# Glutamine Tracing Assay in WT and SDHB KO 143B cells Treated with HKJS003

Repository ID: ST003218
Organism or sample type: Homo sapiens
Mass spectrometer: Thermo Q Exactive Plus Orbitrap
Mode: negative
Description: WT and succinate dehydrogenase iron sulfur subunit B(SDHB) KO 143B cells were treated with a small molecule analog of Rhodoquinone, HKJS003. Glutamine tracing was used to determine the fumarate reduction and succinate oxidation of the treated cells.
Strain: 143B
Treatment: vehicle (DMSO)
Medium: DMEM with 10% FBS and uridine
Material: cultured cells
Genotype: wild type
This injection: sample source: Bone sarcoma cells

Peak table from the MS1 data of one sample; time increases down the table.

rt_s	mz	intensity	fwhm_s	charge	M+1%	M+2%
513	96.044	1.2e5	7	-	-	-
513	243.062	1.2e5	12	-	-	-
513	269.116	1.2e5	17	-	-	-
513	220.084	1.1e5	3	-	-	-
513	231.100	1.1e5	4	-	-	-
513	197.082	1.1e5	7	-	-	-
513	278.116	1.1e5	7	-	-	-
513	188.082	1.0e5	6	-	-	-
513	258.100	1.0e5	13	-	-	-
513	266.116	9.9e4	13	-	-	-
513	250.085	9.2e4	4	-	-	-
513	226.084	9.0e4	4	-	-	-
513	270.111	9.0e4	4	-	-	-
513	281.116	8.6e4	4	-	-	-
513	249.089	8.3e4	4	-	-	-
513	229.073	8.2e4	10	-	-	-
513	149.082	8.0e4	7	-	-	-
513	294.111	7.9e4	16	-	-	-
513	253.121	7.6e4	4	-	-	-
513	226.110	7.5e4	13	-	-	-
513	221.068	7.3e4	4	-	-	-
513	238.085	7.3e4	7	-	-	-
513	224.057	7.0e4	6	-	-	-
513	241.121	6.8e4	4	-	-	-
513	329.055	8.7e4	16	-	-	-
514	129.031	5.0e5	6	-	-	-
514	325.991	2.2e5	9	-	-	-
514	195.905	2.1e5	13	-	-	-
514	153.066	1.6e5	10	-	-	-
514	331.000	1.4e5	30	-	-	-
514	330.005	1.4e5	9	-	-	-
514	74.992	8.4e4	17	-	-	-
515	306.063	1.1e5	6	-	-	-
515	614.160	8.4e4	10	1	47	-
515	646.175	7.1e4	11	1	45	-
515	642.158	6.9e4	10	1	39	-
516	328.059	5.1e5	14	1	12	-
516	411.019	4.6e5	10	-	-	-
516	333.076	2.7e5	14	-	-	-
516	334.072	2.0e5	16	-	-	-
516	632.269	1.7e5	13	-	-	-
516	225.099	1.7e5	12	-	-	-
516	635.144	1.5e5	10	1	56	31
516	96.976	1.5e5	18	-	-	-
516	618.178	1.4e5	10	-	-	-
516	131.090	1.4e5	7	-	-	-
516	143.045	1.2e5	14	-	-	-
516	127.039	1.0e5	13	-	-	-
516	100.984	9.2e4	13	-	-	-
516	409.012	8.8e4	11	-	-	-
516	227.992	7.2e4	3	-	-	-
516	618.253	2.1e5	10	1	43	20
516	640.160	1.7e5	11	-	-	-
516	619.176	1.6e5	10	1	44	-
516	623.270	1.2e5	11	-	-	-
516	273.086	1.0e5	10	-	-	-
516	624.269	1.0e5	11	-	-	-
516	254.079	7.7e4	14	-	-	-
517	272.089	4.0e5	13	1	11	-
517	412.016	3.4e5	10	1	29	-
517	309.080	3.2e5	10	-	-	-
517	641.158	1.6e5	10	-	-	-
517	288.066	1.5e5	11	-	-	-
517	613.161	1.3e5	9	-	-	-
517	159.102	1.1e5	9	-	-	-
517	141.055	9.7e4	6	-	-	-
517	116.079	9.6e4	14	-	-	-
517	651.301	8.4e4	10	-	-	-
517	624.192	8.1e4	9	1	39	-
518	286.061	2.8e5	11	1	8	-
518	278.103	1.5e5	13	-	-	-
518	604.238	8.6e4	11	1	40	-
518	638.284	7.3e4	11	1	42	-
519	78.958	2.9e5	7	-	-	-
519	134.057	2.3e5	6	-	-	-
519	646.284	1.0e5	10	-	-	-
519	633.270	7.9e4	11	1	42	32
519	277.106	2.3e5	13	-	-	-
520	152.065	4.2e5	6	-	-	-
520	105.031	2.8e5	13	-	-	-
520	206.991	2.1e5	14	-	-	-
520	186.974	1.8e5	13	-	-	-
520	97.028	1.5e5	11	-	-	-
520	111.044	1.3e5	11	-	-	-
520	111.008	1.2e5	9	-	-	-
520	96.044	1.1e5	6	-	-	-
520	338.067	1.1e5	13	-	-	-
520	196.072	1.1e5	9	-	-	-
520	163.039	1.0e5	6	-	-	-
520	637.286	9.5e4	13	-	-	-
520	256.096	9.3e4	4	-	-	-
520	226.085	8.6e4	4	-	-	-
520	548.132	7.2e4	7	-	-	-
522	245.971	3.2e5	12	-	-	-
522	248.981	2.8e5	12	1	9	25
522	521.133	2.7e5	9	1	31	7
522	184.967	2.5e5	14	-	-	-
522	185.977	2.1e5	16	-	-	-
522	97.110	1.2e5	7	-	-	-
522	527.147	1.1e5	10	1	24	-
522	468.130	7.0e4	11	-	-	-
522	543.116	7.6e4	10	1	23	-
523	273.966	3.6e5	10	-	-	-
523	321.095	3.2e5	10	-	-	-
523	99.925	3.0e5	24	-	-	-
523	246.968	3.0e5	13	-	-	-
523	110.984	2.0e5	14	-	-	-
523	168.027	1.7e5	7	-	-	-
523	526.150	1.5e5	11	-	-	-
523	174.030	1.2e5	11	-	-	-
523	233.974	1.1e5	9	-	-	-
523	355.033	7.5e4	10	-	-	-
523	360.050	7.7e4	11	-	-	-
524	105.059	5.0e5	14	-	-	-
524	100.932	4.4e5	6	-	-	-
524	103.058	4.4e5	14	-	-	-
524	156.029	3.4e5	13	-	-	-
524	326.112	3.2e5	11	-	-	-
524	183.970	2.7e5	14	-	-	-
524	205.994	2.6e5	14	-	-	-
524	327.109	2.5e5	10	-	-	-
524	249.978	2.1e5	11	-	-	-
524	325.115	1.9e5	10	-	-	-
524	115.016	1.8e5	10	-	-	-
524	324.105	1.8e5	10	-	-	-
524	119.029	1.3e5	17	-	-	-
524	232.977	1.2e5	12	-	-	-
524	173.118	1.2e5	46	-	-	-
524	115.050	1.2e5	6	-	-	-
524	309.132	1.1e5	7	-	-	-
524	389.098	1.1e5	7	-	-	-
524	277.980	1.1e5	10	-	-	-
524	325.102	9.7e4	10	-	-	-
524	140.071	8.4e4	6	-	-	-
524	247.978	7.6e4	9	-	-	-
524	246.974	7.1e4	6	-	-	-
525	313.974	1.4e5	8	-	-	-
526	173.045	4.8e5	14	-	-	-
526	131.047	4.8e5	13	-	-	-
526	154.063	4.6e5	4	-	-	-
526	135.067	3.1e5	11	-	-	-
526	98.035	2.7e5	6	-	-	-
526	137.046	2.6e5	6	-	-	-
526	75.020	1.8e5	16	-	-	-
526	164.071	1.8e5	78	-	-	-
526	99.008	1.4e5	47	-	-	-
526	257.079	1.1e5	4	-	-	-
526	259.095	9.7e4	26	-	-	-
526	310.129	8.6e4	7	-	-	-
526	429.105	8.4e4	4	-	-	-
526	359.053	8.1e4	6	-	-	-
526	221.104	7.9e4	6	-	-	-
526	252.089	7.6e4	4	-	-	-
526	267.073	7.6e4	8	-	-	-
526	243.088	7.5e4	4	-	-	-
526	319.088	7.2e4	10	-	-	-
526	320.098	1.3e5	11	-	-	-
526	322.091	9.8e4	13	1	17	-
527	335.126	3.2e5	9	1	5	-
527	118.032	1.9e5	17	-	-	-
527	151.039	1.7e5	10	-	-	-
527	397.115	1.5e5	6	-	-	-
527	187.073	1.3e5	10	-	-	-
527	159.102	1.2e5	7	-	-	-
527	332.122	1.0e5	6	-	-	-
527	211.133	8.5e4	9	-	-	-
527	323.109	7.9e4	10	-	-	-
529	334.128	3.7e5	14	-	-	-
529	154.086	1.5e5	7	-	-	-
529	390.871	1.1e5	3	-	-	-
529	140.034	9.4e4	6	-	-	-
530	343.092	1.9e5	10	-	-	-
530	329.112	1.5e5	7	-	-	-
530	107.037	1.5e5	6	-	-	-
530	330.109	8.9e4	9	-	-	-
530	333.119	7.4e4	7	-	-	-
530	101.034	6.9e4	6	-	-	-
531	301.046	1.5e5	14	-	-	-
532	300.049	3.1e5	16	-	-	-
533	115.003	4.3e5	20	-	-	-
533	174.088	2.1e5	11	-	-	-
533	154.027	1.6e5	11	-	-	-
533	219.007	9.2e4	6	-	-	-
534	117.020	4.9e5	4	-	-	-
534	190.073	4.5e5	34	-	-	-
534	123.019	4.5e5	10	-	-	-
534	200.094	4.3e5	9	-	-	-
534	156.056	4.3e5	7	-	-	-
534	174.066	4.2e5	7	-	-	-
534	191.057	4.1e5	6	-	-	-
534	135.055	3.9e5	37	-	-	-
534	200.057	3.9e5	7	-	-	-
534	183.067	3.8e5	34	-	-	-
534	119.060	3.6e5	24	-	-	-
534	196.062	3.6e5	23	-	-	-
534	211.073	3.6e5	7	-	-	-
534	174.078	3.5e5	7	-	-	-
534	199.073	3.5e5	7	-	-	-
534	108.056	3.5e5	10	-	-	-
534	239.105	3.4e5	3	-	-	-
534	212.094	3.4e5	28	-	-	-
534	205.073	3.4e5	20	-	-	-
534	162.078	3.3e5	7	-	-	-
534	158.035	3.3e5	23	-	-	-
534	178.061	3.3e5	30	-	-	-
534	159.030	3.2e5	9	-	-	-
534	237.089	3.2e5	4	-	-	-
534	243.100	3.2e5	3	-	-	-
534	204.089	3.1e5	9	-	-	-
534	155.035	3.1e5	9	-	-	-
534	119.016	3.0e5	16	-	-	-
534	143.035	3.0e5	7	-	-	-
534	218.035	3.0e5	14	-	-	-
534	229.084	2.9e5	6	-	-	-
534	240.089	2.8e5	3	-	-	-
534	241.084	2.8e5	5	-	-	-
534	230.105	2.7e5	5	1	4	-
534	162.030	2.7e5	9	-	-	-
534	169.051	2.7e5	7	-	-	-
534	203.093	2.7e5	33	-	-	-
534	199.062	2.6e5	14	-	-	-
534	191.093	2.6e5	29	-	-	-
534	158.071	2.6e5	30	-	-	-
534	176.057	2.5e5	16	-	-	-
534	142.040	2.5e5	23	-	-	-
534	213.078	2.5e5	26	-	-	-
534	226.073	2.5e5	4	-	-	-
534	223.074	2.4e5	3	-	-	-
534	148.062	2.3e5	14	-	-	-
534	89.042	2.3e5	10	-	-	-
534	188.094	2.2e5	7	-	-	-
534	90.040	2.2e5	11	-	-	-
534	185.046	2.2e5	9	-	-	-
534	255.100	2.1e5	7	-	-	-
534	224.094	2.0e5	6	-	-	-
534	219.088	2.0e5	6	-	-	-
534	232.084	2.0e5	4	-	-	-
534	242.105	2.0e5	10	-	-	-
534	215.093	1.9e5	19	-	-	-
534	218.104	1.9e5	6	-	-	-
534	190.062	1.9e5	7	-	-	-
534	176.082	1.8e5	26	-	-	-
534	252.100	1.8e5	4	-	-	-
534	201.089	1.8e5	7	-	-	-
534	218.068	1.7e5	7	-	-	-
534	267.100	1.7e5	7	-	-	-
534	119.035	1.7e5	6	-	-	-
534	269.116	1.6e5	7	-	-	-
534	108.032	1.6e5	7	-	-	-
534	253.085	1.6e5	5	-	-	-
534	180.077	1.6e5	11	-	-	-
534	104.024	1.6e5	9	-	-	-
534	222.078	1.6e5	4	-	-	-
534	266.116	1.6e5	4	-	-	-
534	257.116	1.6e5	5	-	-	-
534	227.069	1.5e5	4	-	-	-
534	227.105	1.5e5	8	-	-	-
534	251.105	1.5e5	11	-	-	-
534	220.084	1.4e5	5	-	-	-
534	217.083	1.4e5	13	-	-	-
534	254.105	1.4e5	6	-	-	-
534	207.088	1.4e5	6	-	-	-
534	278.116	1.4e5	5	-	-	-
534	246.100	1.3e5	14	-	-	-
534	282.111	1.3e5	3	-	-	-
534	234.100	1.3e5	4	-	-	-
534	264.101	1.3e5	5	-	-	-
534	231.100	1.2e5	5	-	-	-
534	126.019	1.2e5	47	-	-	-
534	258.100	1.2e5	11	-	-	-
534	227.093	1.2e5	4	-	-	-
534	231.089	1.2e5	4	-	-	-
534	253.121	1.1e5	4	-	-	-
534	250.085	1.1e5	4	-	-	-
534	240.100	1.1e5	4	-	-	-
534	411.131	1.1e5	10	-	-	-
534	141.066	1.1e5	24	-	-	-
534	226.110	1.0e5	4	-	-	-
534	271.095	1.0e5	10	-	-	-
534	249.089	1.0e5	9	-	-	-
534	256.085	9.7e4	7	-	-	-
534	285.111	9.6e4	4	-	-	-
534	238.085	9.6e4	7	-	-	-
534	214.109	9.4e4	6	-	-	-
534	280.096	9.3e4	9	-	-	-
534	226.085	9.2e4	4	-	-	-
534	239.069	9.2e4	4	-	-	-
534	83.013	8.9e4	10	-	-	-
534	242.068	8.8e4	9	-	-	-
534	199.097	8.6e4	37	-	-	-
534	257.079	8.5e4	6	-	-	-
534	254.116	8.5e4	4	-	-	-
534	296.127	8.4e4	11	-	-	-
534	281.116	8.3e4	43	-	-	-
534	95.060	8.2e4	7	-	-	-
534	273.111	8.2e4	9	-	-	-
534	229.073	8.1e4	4	-	-	-
534	164.057	8.0e4	6	-	-	-
534	270.111	7.6e4	11	-	-	-
534	269.080	7.5e4	4	-	-	-
534	242.080	7.3e4	14	-	-	-
534	294.111	7.3e4	14	-	-	-
534	256.095	7.2e4	6	-	-	-
534	221.067	7.1e4	6	-	-	-
534	235.074	7.1e4	10	-	-	-
534	306.111	7.0e4	4	-	-	-
534	312.121	7.0e4	4	-	-	-
534	298.106	6.8e4	6	-	-	-
536	152.011	4.6e5	16	-	-	-
536	280.036	3.0e5	11	1	6	-
536	138.030	2.9e5	29	-	-	-
536	89.013	2.7e5	30	-	-	-
536	140.046	2.6e5	23	-	-	-
536	90.046	2.6e5	13	-	-	-
536	164.082	2.3e5	26	-	-	-
536	203.057	2.1e5	9	-	-	-
536	115.029	1.7e5	14	-	-	-
536	197.083	1.5e5	19	-	-	-
536	117.045	1.5e5	33	-	-	-
536	96.044	1.1e5	39	-	-	-
536	167.057	1.1e5	7	-	-	-
536	117.009	8.4e4	7	-	-	-
537	427.126	1.2e5	10	1	10	-
537	180.989	9.7e4	11	-	-	-
539	191.019	2.4e5	34	-	-	-
539	548.192	1.3e5	10	-	-	-
539	116.042	1.2e5	49	-	-	-
539	272.054	9.9e4	13	-	-	-
540	115.920	1.6e5	10	-	-	-
540	111.008	9.8e4	29	-	-	-
540	219.007	9.7e4	11	-	-	-
540	190.017	9.4e4	10	-	-	-
540	140.071	7.8e4	11	-	-	-
541	229.012	1.0e5	9	-	-	-
541	179.071	7.4e4	7	-	-	-
543	112.039	4.9e5	43	-	-	-
543	175.024	4.7e5	11	-	-	-
543	74.992	1.2e5	14	-	-	-
543	100.984	1.1e5	16	-	-	-
543	140.034	8.8e4	33	-	-	-
543	259.023	1.6e5	10	-	-	-
543	270.932	1.2e5	6	-	-	-
544	76.003	1.5e5	9	-	-	-
544	118.004	1.3e5	16	-	-	-
544	164.065	1.1e5	17	-	-	-
544	219.088	9.7e4	7	-	-	-
544	103.034	9.2e4	43	-	-	-
544	121.003	9.2e4	6	-	-	-
544	427.020	8.3e4	14	-	-	-
544	162.893	8.1e4	9	-	-	-
544	123.038	7.9e4	7	-	-	-
544	268.096	7.2e4	7	-	-	-
544	117.068	7.0e4	6	-	-	-
544	137.023	7.0e4	6	-	-	-
546	789.142	1.3e5	11	-	-	-
546	232.010	1.0e5	10	-	-	-
546	169.123	9.1e4	21	-	-	-
547	151.042	1.9e5	13	-	-	-
547	192.017	1.6e5	10	-	-	-
547	107.052	1.2e5	7	-	-	-
547	689.996	8.5e4	14	-	-	-
547	76.038	7.5e4	9	-	-	-
547	323.029	1.8e5	13	1	8	-
547	688.998	1.1e5	16	-	-	-
549	104.024	1.8e5	9	-	-	-
549	97.003	1.1e5	7	-	-	-
549	72.992	9.2e4	9	-	-	-
549	95.060	8.9e4	11	-	-	-
549	153.066	8.4e4	10	-	-	-
549	172.105	7.8e4	9	-	-	-
549	92.013	7.7e4	7	-	-	-
549	314.042	7.4e4	11	-	-	-
549	84.027	7.0e4	6	-	-	-
550	304.036	1.7e5	11	-	-	-
550	136.990	1.0e5	26	-	-	-
550	180.989	9.6e4	19	-	-	-
550	130.058	7.2e4	10	-	-	-
550	684.052	1.1e5	13	1	63	-
551	706.001	3.2e5	10	1	69	33
551	402.995	2.0e5	6	-	-	-
551	154.050	1.0e5	11	-	-	-
551	182.963	9.3e4	14	-	-	-
551	755.076	9.0e4	7	-	-	-
551	186.157	7.5e4	6	-	-	-
551	604.060	7.2e4	10	1	59	-
551	322.045	7.0e4	11	-	-	-
551	128.071	7.0e4	7	-	-	-
552	628.057	4.6e5	16	1	64	15
552	606.115	1.7e5	13	-	-	-
552	273.038	1.0e5	19	-	-	-
553	112.050	3.5e5	60	-	-	-
553	481.167	2.3e5	9	1	24	-
553	509.199	1.2e5	10	-	-	-
553	613.140	1.1e5	11	-	-	-
553	495.183	2.1e5	10	1	28	-
553	467.151	8.2e4	11	-	-	-
554	269.916	4.8e5	10	1	22	-
554	614.138	3.0e5	11	1	37	10
554	258.039	2.6e5	11	-	-	-
554	182.996	1.4e5	21	-	-	-
